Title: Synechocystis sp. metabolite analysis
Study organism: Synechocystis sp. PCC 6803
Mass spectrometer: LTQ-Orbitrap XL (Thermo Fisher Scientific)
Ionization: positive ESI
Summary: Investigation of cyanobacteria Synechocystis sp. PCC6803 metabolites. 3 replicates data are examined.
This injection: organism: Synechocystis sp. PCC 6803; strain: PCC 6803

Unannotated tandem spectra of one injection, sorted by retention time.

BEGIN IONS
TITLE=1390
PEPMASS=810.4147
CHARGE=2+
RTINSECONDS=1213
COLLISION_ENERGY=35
609.281 962
665.842 243
666.344 202
679.840 725
680.342 566
680.842 207
722.384 174
736.382 999
736.883 708
737.385 261
787.905 158
1164.591 356
1165.595 221
1221.613 158
END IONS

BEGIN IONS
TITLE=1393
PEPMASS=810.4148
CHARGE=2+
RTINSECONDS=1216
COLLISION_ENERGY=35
609.281 748
665.842 271
666.343 209
679.840 789
680.342 605
680.842 216
722.384 198
736.382 999
736.883 713
737.385 283
1065.523 163
1164.591 392
1165.596 242
1221.613 202
END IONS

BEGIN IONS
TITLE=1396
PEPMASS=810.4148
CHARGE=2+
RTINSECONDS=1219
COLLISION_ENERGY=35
609.281 894
665.842 235
666.343 187
679.840 720
680.341 558
680.842 204
722.385 178
736.382 999
736.883 701
737.385 242
787.905 154
1164.591 346
1165.596 210
1221.613 154
END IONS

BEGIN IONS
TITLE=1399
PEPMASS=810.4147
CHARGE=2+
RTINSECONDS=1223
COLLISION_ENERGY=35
609.281 695
665.842 260
666.344 220
679.840 785
680.342 605
680.842 214
722.385 186
736.382 999
736.883 690
737.385 279
1065.523 159
1164.592 378
1165.596 232
1221.613 188
END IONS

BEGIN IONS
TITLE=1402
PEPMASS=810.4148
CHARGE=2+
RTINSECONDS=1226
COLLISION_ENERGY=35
609.281 699
665.842 287
666.343 217
679.840 777
680.342 620
680.842 222
722.385 186
736.382 999
736.883 743
737.385 275
787.905 161
1164.592 385
1165.596 250
1221.613 201
END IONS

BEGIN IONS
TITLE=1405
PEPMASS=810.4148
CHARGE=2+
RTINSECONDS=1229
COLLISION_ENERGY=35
609.281 744
665.842 265
666.343 215
679.840 763
680.342 594
680.842 197
722.385 189
736.382 999
736.883 702
737.385 280
1065.523 165
1164.592 369
1165.596 236
1221.613 194
END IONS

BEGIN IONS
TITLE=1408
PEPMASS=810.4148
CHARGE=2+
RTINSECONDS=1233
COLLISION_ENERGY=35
609.281 999
665.842 219
666.344 173
679.840 650
680.342 500
680.842 180
722.384 164
736.382 938
736.882 660
737.385 230
787.905 151
1164.591 312
1165.596 200
1221.613 150
END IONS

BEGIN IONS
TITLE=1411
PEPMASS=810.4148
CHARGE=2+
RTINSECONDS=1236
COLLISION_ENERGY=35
609.281 669
665.842 244
666.344 191
679.840 723
680.342 563
680.842 203
722.385 187
736.382 999
736.883 694
737.385 254
1065.523 150
1164.592 364
1165.596 229
1221.613 176
END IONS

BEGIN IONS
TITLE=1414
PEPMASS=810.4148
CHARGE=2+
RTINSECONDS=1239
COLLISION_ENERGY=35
609.281 790
665.842 264
666.343 215
679.840 781
680.342 606
680.842 216
722.384 190
736.382 999
736.883 724
737.385 272
787.905 160
1164.591 380
1165.596 245
1221.613 187
END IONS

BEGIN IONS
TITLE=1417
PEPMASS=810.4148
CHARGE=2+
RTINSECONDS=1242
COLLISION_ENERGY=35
609.281 999
665.842 205
666.343 164
679.840 633
680.341 501
680.842 176
722.384 153
736.382 878
736.883 608
737.385 214
787.905 129
1164.591 310
1165.596 189
1221.613 138
END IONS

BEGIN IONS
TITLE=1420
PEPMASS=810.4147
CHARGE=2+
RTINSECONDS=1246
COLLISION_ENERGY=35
609.281 839
665.842 290
666.344 228
679.840 804
680.342 641
680.842 233
722.385 200
736.382 999
736.883 750
737.385 300
1065.524 162
1164.592 413
1165.596 266
1221.613 216
END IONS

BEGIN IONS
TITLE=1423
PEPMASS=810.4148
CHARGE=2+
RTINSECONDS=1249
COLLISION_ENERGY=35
609.281 827
665.842 236
666.343 188
679.840 719
680.341 524
680.842 194
722.384 176
736.382 999
736.883 714
737.385 245
787.905 164
1164.592 340
1165.596 197
1221.613 155
END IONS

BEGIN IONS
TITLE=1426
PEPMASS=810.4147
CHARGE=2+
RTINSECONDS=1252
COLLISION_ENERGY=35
609.281 923
665.842 289
666.343 221
679.840 809
680.341 633
680.842 229
722.384 200
736.382 999
736.883 737
737.384 302
1065.523 169
1164.591 392
1165.596 258
1221.613 203
END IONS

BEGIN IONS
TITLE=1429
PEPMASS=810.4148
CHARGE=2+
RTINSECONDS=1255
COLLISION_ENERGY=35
609.281 999
665.842 190
666.343 162
679.840 577
680.342 466
680.842 155
722.384 140
736.382 825
736.883 582
737.384 227
787.905 128
1164.591 279
1165.596 169
1221.613 125
END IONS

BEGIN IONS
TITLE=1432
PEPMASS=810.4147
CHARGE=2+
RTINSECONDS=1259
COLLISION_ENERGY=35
609.281 925
665.842 260
666.343 220
679.840 766
680.342 574
680.842 212
722.384 180
736.382 999
736.883 728
737.385 273
787.905 157
1164.592 370
1165.596 249
1221.613 191
END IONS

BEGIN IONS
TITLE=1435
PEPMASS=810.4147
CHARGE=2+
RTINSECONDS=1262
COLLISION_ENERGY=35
609.281 795
665.842 266
666.344 213
679.840 789
680.342 589
680.842 224
722.384 204
736.382 999
736.883 748
737.385 281
787.905 160
1164.592 382
1165.596 245
1221.613 190
END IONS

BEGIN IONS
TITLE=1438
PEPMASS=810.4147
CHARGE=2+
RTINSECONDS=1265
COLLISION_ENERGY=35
609.281 886
665.842 241
666.343 197
679.840 742
680.341 572
680.842 204
722.384 170
736.382 999
736.883 675
737.384 253
787.904 159
1164.591 356
1165.595 229
1221.613 180
END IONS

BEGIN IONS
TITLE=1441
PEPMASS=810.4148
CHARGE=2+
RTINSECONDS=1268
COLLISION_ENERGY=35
609.281 920
665.842 229
666.343 188
679.840 730
680.341 544
680.842 199
722.384 173
736.382 999
736.883 690
737.385 245
787.904 167
1164.591 340
1165.596 212
1221.613 162
END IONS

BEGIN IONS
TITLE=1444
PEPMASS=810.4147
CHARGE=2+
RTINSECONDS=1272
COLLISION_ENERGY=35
609.281 724
665.842 283
666.343 229
679.840 807
680.342 617
680.842 224
722.384 200
736.382 999
736.883 733
737.385 291
1065.523 173
1164.592 399
1165.596 255
1221.614 212
END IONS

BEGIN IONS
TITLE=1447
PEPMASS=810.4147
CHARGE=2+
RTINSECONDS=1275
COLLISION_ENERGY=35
609.281 871
665.842 229
666.344 180
679.840 702
680.342 525
680.842 215
722.384 159
736.382 999
736.883 689
737.385 248
787.905 154
1164.591 336
1165.596 207
1221.613 154
END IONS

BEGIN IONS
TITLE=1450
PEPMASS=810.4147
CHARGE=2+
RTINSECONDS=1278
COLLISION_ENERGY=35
609.281 999
665.842 174
666.343 141
679.840 531
680.341 406
680.842 146
722.384 135
736.382 787
736.883 519
737.384 190
787.904 116
1164.591 252
1165.595 162
1221.613 113
END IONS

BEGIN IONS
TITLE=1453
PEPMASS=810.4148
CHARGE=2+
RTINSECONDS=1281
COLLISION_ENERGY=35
609.281 999
665.842 189
666.343 153
679.840 587
680.341 450
680.842 158
722.385 140
736.382 838
736.882 584
737.385 204
787.905 122
1164.591 276
1165.595 162
1221.613 128
END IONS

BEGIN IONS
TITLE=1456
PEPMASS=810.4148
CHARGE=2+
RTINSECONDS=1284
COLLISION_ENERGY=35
609.281 790
665.842 271
666.344 215
679.840 775
680.342 566
680.842 210
722.385 182
736.382 999
736.883 691
737.385 259
1065.524 155
1164.592 365
1165.596 244
1221.613 191
END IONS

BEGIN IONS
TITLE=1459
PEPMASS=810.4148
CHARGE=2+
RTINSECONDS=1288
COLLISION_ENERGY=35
609.281 776
665.842 313
666.344 230
679.840 813
680.342 640
680.842 230
722.385 196
736.382 999
736.883 744
737.385 309
1065.523 177
1164.591 422
1165.596 270
1221.614 226
END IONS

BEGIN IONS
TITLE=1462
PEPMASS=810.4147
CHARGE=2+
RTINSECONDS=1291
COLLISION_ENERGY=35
609.281 644
665.842 243
666.344 199
679.840 727
680.342 551
680.842 200
722.385 181
736.382 999
736.883 689
737.385 252
787.904 155
1164.592 357
1165.596 221
1221.614 171
END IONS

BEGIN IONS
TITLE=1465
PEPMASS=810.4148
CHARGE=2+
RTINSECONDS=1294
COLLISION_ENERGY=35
609.281 708
665.843 231
666.344 183
679.840 700
680.342 542
680.842 200
722.384 174
736.382 999
736.883 644
737.385 247
1065.524 149
1164.592 333
1165.596 216
1221.613 159
END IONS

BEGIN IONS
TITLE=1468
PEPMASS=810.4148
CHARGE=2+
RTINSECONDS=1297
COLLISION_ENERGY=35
609.281 950
665.842 245
666.343 189
679.840 735
680.342 565
680.842 197
722.384 182
736.382 999
736.883 707
737.385 250
787.904 159
1164.591 348
1165.596 219
1221.613 159
END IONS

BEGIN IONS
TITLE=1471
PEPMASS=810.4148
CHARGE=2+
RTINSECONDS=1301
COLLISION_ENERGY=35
609.281 581
665.842 286
666.344 221
679.840 802
680.342 603
680.842 213
722.385 200
736.382 999
736.883 739
737.385 268
1065.524 167
1164.592 392
1165.596 249
1221.614 205
END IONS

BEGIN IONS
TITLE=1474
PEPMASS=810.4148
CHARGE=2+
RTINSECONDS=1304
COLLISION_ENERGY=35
609.281 737
665.842 271
666.344 209
679.840 775
680.342 586
680.842 219
722.385 188
736.382 999
736.883 699
737.385 267
1065.523 157
1164.591 372
1165.596 244
1221.613 193
END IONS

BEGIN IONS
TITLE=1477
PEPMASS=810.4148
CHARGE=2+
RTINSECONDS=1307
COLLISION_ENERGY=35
609.281 840
665.842 230
666.343 195
679.840 730
680.341 553
680.842 203
722.384 172
736.382 999
736.883 681
737.385 246
787.905 148
1164.592 351
1165.595 210
1221.613 166
END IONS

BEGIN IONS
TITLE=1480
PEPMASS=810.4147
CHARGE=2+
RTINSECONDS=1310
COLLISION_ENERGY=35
609.281 980
665.842 265
666.343 213
679.840 789
680.342 592
680.842 205
722.384 185
736.382 999
736.883 714
737.385 271
1065.524 162
1164.592 379
1165.596 240
1221.613 191
END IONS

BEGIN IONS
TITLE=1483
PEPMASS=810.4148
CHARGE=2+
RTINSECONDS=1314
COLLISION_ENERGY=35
609.281 751
665.842 278
666.344 210
679.840 764
680.342 608
680.842 215
722.385 185
736.382 999
736.883 746
737.385 278
1065.523 158
1164.592 371
1165.596 245
1221.613 198
END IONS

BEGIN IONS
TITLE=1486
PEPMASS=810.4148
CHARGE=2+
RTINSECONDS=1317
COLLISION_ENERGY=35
609.281 838
665.842 251
666.343 192
679.840 736
680.341 571
680.842 205
722.385 171
736.382 999
736.883 683
737.385 250
787.905 163
1164.592 351
1165.595 224
1221.613 162
END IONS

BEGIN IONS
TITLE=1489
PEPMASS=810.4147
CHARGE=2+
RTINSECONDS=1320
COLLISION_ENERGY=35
609.281 718
665.842 265
666.344 205
679.840 755
680.342 567
680.842 211
722.384 169
736.382 999
736.883 689
737.385 278
787.905 160
1164.592 361
1165.596 238
1221.614 185
END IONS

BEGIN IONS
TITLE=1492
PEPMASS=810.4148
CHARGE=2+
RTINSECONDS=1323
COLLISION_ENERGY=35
609.281 770
665.842 349
666.344 265
679.840 883
680.342 694
680.842 266
722.385 219
736.382 999
736.883 778
737.385 342
1065.524 208
1164.592 489
1165.596 310
1221.613 283
END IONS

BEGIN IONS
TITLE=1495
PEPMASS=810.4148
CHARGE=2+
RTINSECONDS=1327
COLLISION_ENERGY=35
609.281 939
665.842 297
666.344 227
679.840 802
680.342 629
680.842 221
722.384 199
736.382 999
736.883 736
737.384 300
1065.523 167
1164.591 408
1165.596 268
1221.613 214
END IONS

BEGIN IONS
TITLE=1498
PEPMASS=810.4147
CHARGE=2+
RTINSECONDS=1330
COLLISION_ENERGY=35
609.281 999
665.842 245
666.343 190
679.840 709
680.341 539
680.842 198
722.384 173
736.382 934
736.883 661
737.384 243
1065.523 143
1164.591 352
1165.596 232
1221.613 168
END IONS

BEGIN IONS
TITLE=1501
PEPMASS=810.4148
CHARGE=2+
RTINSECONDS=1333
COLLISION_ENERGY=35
609.281 999
665.842 221
666.343 172
679.840 665
680.341 528
680.842 192
722.385 169
736.382 998
736.883 694
737.385 248
787.905 149
1164.591 324
1165.596 204
1221.613 146
END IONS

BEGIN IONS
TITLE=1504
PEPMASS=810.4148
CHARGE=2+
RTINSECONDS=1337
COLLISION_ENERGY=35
609.281 964
665.842 245
666.343 193
679.840 747
680.341 576
680.842 201
722.384 181
736.382 999
736.883 708
737.385 258
787.905 154
1164.591 338
1165.596 224
1221.613 165
END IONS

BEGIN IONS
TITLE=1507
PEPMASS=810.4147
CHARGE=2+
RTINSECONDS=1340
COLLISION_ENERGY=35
609.281 839
665.842 253
666.343 188
679.840 738
680.341 568
680.842 208
722.384 192
736.382 999
736.883 693
737.385 253
787.905 157
1164.591 352
1165.596 227
1221.613 177
END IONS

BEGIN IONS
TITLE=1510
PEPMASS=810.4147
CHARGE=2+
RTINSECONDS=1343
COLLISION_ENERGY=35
609.281 892
665.842 285
666.343 226
679.840 791
680.341 641
680.842 220
722.384 185
736.382 999
736.883 733
737.384 291
1065.523 171
1164.591 394
1165.595 257
1221.613 201
END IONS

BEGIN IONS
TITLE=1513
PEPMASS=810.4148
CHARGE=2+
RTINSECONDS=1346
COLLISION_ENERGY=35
609.281 901
665.842 238
666.344 191
679.840 699
680.342 554
680.842 187
722.384 182
736.382 999
736.883 664
737.384 241
787.905 155
1164.592 347
1165.596 222
1221.613 156
END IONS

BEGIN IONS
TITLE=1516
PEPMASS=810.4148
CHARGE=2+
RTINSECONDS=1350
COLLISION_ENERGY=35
609.281 999
665.842 193
666.344 154
679.840 579
680.342 452
680.842 144
722.384 146
736.382 832
736.883 609
737.385 216
787.904 128
1164.591 276
1165.595 159
1221.613 123
END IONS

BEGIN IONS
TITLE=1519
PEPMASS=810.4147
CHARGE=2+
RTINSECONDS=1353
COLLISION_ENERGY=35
609.281 999
665.842 245
666.343 195
679.840 709
680.341 553
680.842 196
722.384 167
736.382 950
736.883 669
737.385 250
787.904 149
1164.591 355
1165.595 231
1221.613 181
END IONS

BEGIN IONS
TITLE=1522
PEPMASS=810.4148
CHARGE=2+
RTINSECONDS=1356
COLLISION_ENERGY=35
609.281 736
665.842 260
666.343 205
679.840 793
680.342 574
680.842 218
722.385 180
736.382 999
736.883 706
737.385 266
1065.523 160
1164.592 366
1165.596 239
1221.614 185
END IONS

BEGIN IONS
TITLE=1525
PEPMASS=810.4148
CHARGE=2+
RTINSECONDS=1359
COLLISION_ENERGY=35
609.281 999
665.842 163
666.343 135
679.840 514
680.341 390
680.842 150
722.384 122
736.382 723
736.882 498
737.385 182
787.904 112
1164.591 242
1165.595 155
1221.613 120
END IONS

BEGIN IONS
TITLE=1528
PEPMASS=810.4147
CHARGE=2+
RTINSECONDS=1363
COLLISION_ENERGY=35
609.281 830
665.842 247
666.343 203
679.840 748
680.342 562
680.842 196
722.384 171
736.382 999
736.882 699
737.385 255
787.904 157
1164.591 355
1165.596 213
1221.613 171
END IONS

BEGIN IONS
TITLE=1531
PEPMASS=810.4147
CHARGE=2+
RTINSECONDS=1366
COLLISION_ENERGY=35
609.281 847
665.842 263
666.343 196
679.840 768
680.341 582
680.842 206
722.384 175
736.382 999
736.883 689
737.384 252
1065.523 152
1164.591 362
1165.596 233
1221.613 185
END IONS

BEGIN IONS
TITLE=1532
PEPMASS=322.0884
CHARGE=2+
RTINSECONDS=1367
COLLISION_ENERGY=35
130.050 961
175.071 167
235.180 999
257.567 481
258.069 97
284.572 273
290.573 114
308.091 137
340.063 383
385.085 968
386.088 129
439.095 75
514.127 538
515.130 112
END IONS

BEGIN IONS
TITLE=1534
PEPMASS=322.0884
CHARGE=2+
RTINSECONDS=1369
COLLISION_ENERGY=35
130.050 760
175.071 122
235.180 999
257.567 385
258.068 72
284.572 209
290.573 94
308.091 103
340.063 293
385.085 753
386.087 92
439.095 63
514.127 439
515.130 95
END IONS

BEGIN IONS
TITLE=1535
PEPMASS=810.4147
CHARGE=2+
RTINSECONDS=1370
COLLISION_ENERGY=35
609.281 999
665.842 200
666.344 166
679.840 647
680.341 495
680.842 173
722.384 154
736.382 932
736.883 640
737.385 223
787.904 134
1164.591 308
1165.596 195
1221.613 139
END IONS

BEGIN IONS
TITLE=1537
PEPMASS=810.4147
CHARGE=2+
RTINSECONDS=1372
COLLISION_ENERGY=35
665.842 308
666.343 236
679.840 833
680.341 663
680.842 236
722.384 206
736.382 999
736.882 775
737.384 300
810.415 822
1065.523 179
1164.591 416
1165.595 271
1221.613 235
END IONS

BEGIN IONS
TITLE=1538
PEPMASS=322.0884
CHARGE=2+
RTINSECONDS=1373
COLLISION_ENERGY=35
130.050 554
175.071 84
235.180 999
257.567 286
258.068 54
284.572 161
290.573 72
308.091 70
340.063 218
385.085 573
386.088 67
439.095 47
514.127 331
515.130 65
END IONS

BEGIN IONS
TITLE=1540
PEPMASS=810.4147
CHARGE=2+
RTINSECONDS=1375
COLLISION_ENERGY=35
665.842 216
666.343 189
679.840 698
680.341 534
680.842 200
722.384 175
736.382 989
736.882 659
737.384 238
787.904 146
810.415 999
1164.591 336
1165.595 212
1221.613 160
END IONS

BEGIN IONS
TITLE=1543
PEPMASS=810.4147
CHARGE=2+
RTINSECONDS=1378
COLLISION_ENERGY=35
665.842 223
666.343 185
679.840 686
680.341 522
680.842 199
722.384 170
736.382 956
736.882 667
737.384 234
787.905 155
810.415 999
1164.591 336
1165.595 201
1221.612 160
END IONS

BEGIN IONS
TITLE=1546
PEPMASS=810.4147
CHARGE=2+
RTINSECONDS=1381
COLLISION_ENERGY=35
665.842 229
666.343 185
679.840 715
680.341 539
680.842 191
722.384 163
736.382 960
736.882 644
737.385 235
787.904 145
810.415 999
1164.591 330
1165.595 210
1221.612 163
END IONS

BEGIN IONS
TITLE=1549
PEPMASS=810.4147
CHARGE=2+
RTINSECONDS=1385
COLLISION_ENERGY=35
665.842 284
666.343 220
679.840 804
680.341 609
680.842 223
722.384 190
736.382 999
736.882 739
737.384 299
810.415 891
1065.523 171
1164.591 402
1165.595 250
1221.612 213
END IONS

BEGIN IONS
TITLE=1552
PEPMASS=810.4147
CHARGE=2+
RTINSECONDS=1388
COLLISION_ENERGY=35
665.842 248
666.343 199
679.840 733
680.341 561
680.842 198
722.384 176
736.382 999
736.882 710
737.385 251
787.905 156
810.415 999
1164.591 352
1165.595 225
1221.613 167
END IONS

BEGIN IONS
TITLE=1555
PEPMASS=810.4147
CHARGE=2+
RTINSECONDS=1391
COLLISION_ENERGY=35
665.842 268
666.343 212
679.840 764
680.341 581
680.842 228
722.384 194
736.382 999
736.882 715
737.384 275
810.415 794
1065.523 165
1164.591 381
1165.595 247
1221.612 194
END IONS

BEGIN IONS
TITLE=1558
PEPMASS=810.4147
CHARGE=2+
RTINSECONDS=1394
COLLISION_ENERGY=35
665.842 352
666.343 250
679.840 908
680.341 686
680.842 259
722.384 224
736.382 999
736.882 789
737.384 347
810.415 655
1065.523 204
1164.591 471
1165.595 302
1221.613 262
END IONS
